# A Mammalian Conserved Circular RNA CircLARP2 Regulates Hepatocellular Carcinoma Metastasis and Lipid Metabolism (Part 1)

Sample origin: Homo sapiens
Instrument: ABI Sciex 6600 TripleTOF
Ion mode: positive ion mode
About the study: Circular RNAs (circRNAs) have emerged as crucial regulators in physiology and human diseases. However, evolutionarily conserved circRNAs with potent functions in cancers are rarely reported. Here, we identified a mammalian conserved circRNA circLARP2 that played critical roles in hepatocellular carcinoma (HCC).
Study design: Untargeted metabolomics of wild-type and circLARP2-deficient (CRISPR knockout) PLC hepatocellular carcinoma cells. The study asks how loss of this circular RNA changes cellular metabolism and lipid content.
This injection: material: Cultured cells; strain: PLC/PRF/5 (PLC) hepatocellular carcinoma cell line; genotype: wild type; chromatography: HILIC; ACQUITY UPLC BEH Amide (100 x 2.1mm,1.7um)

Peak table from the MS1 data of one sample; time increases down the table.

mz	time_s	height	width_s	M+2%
119.085	30	6.8e3	6	-
362.300	30	6.8e3	3	-
530.345	30	6.5e3	4	-
147.116	30	6.3e3	5	-
111.080	30	5.7e3	4	-
137.094	30	4.7e3	6	-
449.348	30	4.6e3	4	-
161.131	30	4.5e3	3	-
105.070	30	4.4e3	4	-
151.110	30	2.4e3	4	-
170.116	31	2.0e4	3	-
153.091	31	1.9e4	3	-
95.085	31	1.6e4	4	-
221.227	31	1.6e4	3	-
137.130	31	1.4e4	4	-
350.302	31	1.3e4	4	-
135.080	31	1.3e4	3	-
151.149	31	1.1e4	4	-
81.070	31	1.1e4	4	-
324.288	31	1.0e4	3	-
97.101	31	8.7e3	4	-
125.096	31	8.6e3	4	-
363.311	31	7.5e3	5	-
67.054	31	7.4e3	3	-
107.084	31	7.2e3	4	-
184.167	31	7.0e3	4	-
91.053	31	7.0e3	6	-
111.115	31	6.6e3	3	-
79.054	31	3.7e3	3	-
323.179	31	2.7e3	3	-
297.259	32	1.7e4	2	-
374.298	32	1.1e4	4	-
277.202	32	1.1e4	5	-
424.360	32	9.6e3	4	-
383.312	32	9.6e3	6	-
482.402	33	2.0e4	4	-
468.388	33	1.9e4	4	-
263.185	33	1.2e4	4	-
416.211	33	7.4e3	4	-
306.279	33	4.6e3	4	-
212.165	33	4.3e3	4	-
225.187	33	4.1e3	3	-
584.472	33	1.9e4	2	-
600.462	33	1.8e4	2	-
207.159	33	1.7e4	2	-
242.211	33	1.6e4	3	-
438.376	33	1.3e4	4	-
276.230	33	1.3e4	4	-
226.217	33	1.2e4	4	-
261.219	33	1.2e4	3	-
292.226	33	9.8e3	3	-
214.179	33	9.8e3	5	-
373.344	33	7.5e3	2	-
200.163	33	7.4e3	4	-
364.284	33	6.4e3	3	-
186.148	33	5.2e3	6	-
366.298	33	5.0e3	3	-
441.330	33	5.0e3	4	-
308.257	33	4.9e3	4	-
253.215	33	3.3e3	6	-
556.437	34	1.9e4	2	-
198.127	34	1.6e4	2	-
273.166	34	1.1e4	2	-
372.344	34	1.1e4	3	-
107.048	34	6.8e3	2	-
136.074	34	6.4e3	4	-
199.167	34	6.3e3	3	-
72.079	34	6.1e3	2	-
147.100	34	5.1e3	5	-
165.113	34	3.2e3	5	-
780.547	35	1.7e4	3	-
809.580	35	1.6e4	3	-
756.548	35	1.6e4	4	-
814.624	35	1.4e4	3	-
773.590	35	1.3e4	3	-
742.568	35	1.0e4	3	-
748.525	35	8.3e3	4	-
800.611	35	7.6e3	3	-
813.616	35	6.0e3	3	-
740.549	35	4.0e3	4	-
311.229	35	3.2e3	6	-
725.522	35	2.8e3	3	-
774.593	36	1.8e4	3	-
754.532	36	1.5e4	4	-
678.502	36	1.5e4	3	-
692.550	36	6.6e3	5	-
603.529	36	5.7e3	10	-
728.516	36	3.5e3	4	-
575.495	36	3.0e3	5	-
364.261	36	2.9e3	4	-
223.153	36	1.4e4	6	-
267.178	36	1.1e4	5	-
245.135	36	7.2e3	6	-
400.374	36	6.2e3	3	-
418.383	36	5.5e3	4	-
770.506	36	3.1e3	5	-
246.150	36	2.9e3	5	-
311.204	36	2.5e3	6	-
390.356	37	1.2e4	3	-
513.533	37	1.0e4	5	-
457.467	37	6.4e3	3	-
501.493	37	4.5e3	3	-
541.567	37	3.7e3	4	-
557.558	37	3.2e3	3	-
342.369	37	3.1e3	3	-
179.067	37	3.0e3	7	-
303.172	38	9.7e3	5	-
171.136	38	7.1e3	5	-
205.084	38	6.5e3	24	-
676.452	38	5.7e3	4	-
368.423	38	5.3e3	3	-
811.666	38	2.8e3	3	-
446.291	38	2.3e3	5	-
650.435	38	1.3e4	3	-
284.331	38	1.2e4	3	-
296.256	38	9.8e3	5	-
312.362	38	8.2e3	3	-
550.347	38	6.1e3	3	-
742.529	38	3.5e3	5	-
309.326	38	3.5e3	4	-
723.531	38	2.9e3	4	-
297.189	38	2.7e3	7	-
298.349	38	2.4e3	3	-
730.594	38	2.3e3	3	-
813.682	38	2.2e3	3	-
334.294	39	1.6e4	3	-
689.552	39	8.5e3	4	-
564.355	39	5.6e3	9	-
491.451	39	3.2e3	7	-
281.293	39	3.1e3	6	-
609.390	39	2.6e3	6	-
696.432	39	2.3e3	3	-
675.538	40	8.4e3	4	-
253.163	40	7.3e3	5	-
520.328	40	5.8e3	11	-
281.265	40	4.0e3	11	-
268.270	40	3.7e3	10	-
356.287	40	3.2e3	4	-
391.283	40	2.6e3	11	-
327.077	40	2.2e3	9	-
331.287	40	8.0e3	9	-
239.234	40	7.5e3	3	-
265.251	40	6.5e3	14	-
360.978	40	5.7e3	10	-
802.549	40	5.2e3	8	-
321.317	40	4.3e3	4	-
353.262	40	3.2e3	7	-
680.480	40	3.2e3	4	-
211.170	40	2.9e3	9	-
415.210	40	2.5e3	4	-
137.057	40	2.3e3	3	-
342.309	41	1.9e4	10	-
415.338	41	1.2e4	8	-
455.329	41	4.8e3	8	-
340.352	41	4.7e3	13	-
193.157	41	4.2e3	4	-
316.287	41	2.5e3	4	-
294.242	41	2.3e3	13	-
221.225	41	2.2e3	5	-
198.124	41	2.2e3	7	-
387.309	42	7.9e3	5	-
355.280	42	6.0e3	5	-
455.334	42	4.5e3	11	-
249.257	42	2.4e3	9	-
438.375	42	2.3e3	11	-
658.502	42	2.3e3	7	-
336.323	42	6.3e3	8	-
203.086	42	4.7e3	9	-
314.339	42	3.4e3	12	-
312.326	42	3.0e3	13	-
258.243	42	3.0e3	8	-
610.181	42	2.7e3	28	-
647.454	42	2.4e3	9	-
390.264	42	2.3e3	4	-
259.152	42	2.2e3	5	-
107.048	43	1.4e4	16	-
149.025	43	7.3e3	6	-
156.138	43	5.2e3	6	-
459.277	43	2.5e3	9	-
415.250	43	2.4e3	23	-
644.490	43	2.2e3	4	-
432.277	44	7.5e3	24	-
702.534	44	2.9e3	4	-
281.195	44	1.0e4	4	-
476.307	44	5.6e3	8	-
196.095	45	1.8e4	4	-
381.307	45	1.5e4	4	-
136.074	45	1.0e4	4	-
179.070	45	9.6e3	4	-
169.075	45	3.1e3	6	-
608.384	45	3.0e3	10	-
119.050	45	2.2e3	4	-
114.090	46	2.0e4	8	-
331.282	46	5.6e3	10	-
367.291	46	4.3e3	3	-
172.097	46	3.6e3	7	-
216.195	46	3.0e3	18	-
193.159	46	2.8e3	7	-
108.052	46	2.6e3	5	-
91.055	46	2.4e3	8	-
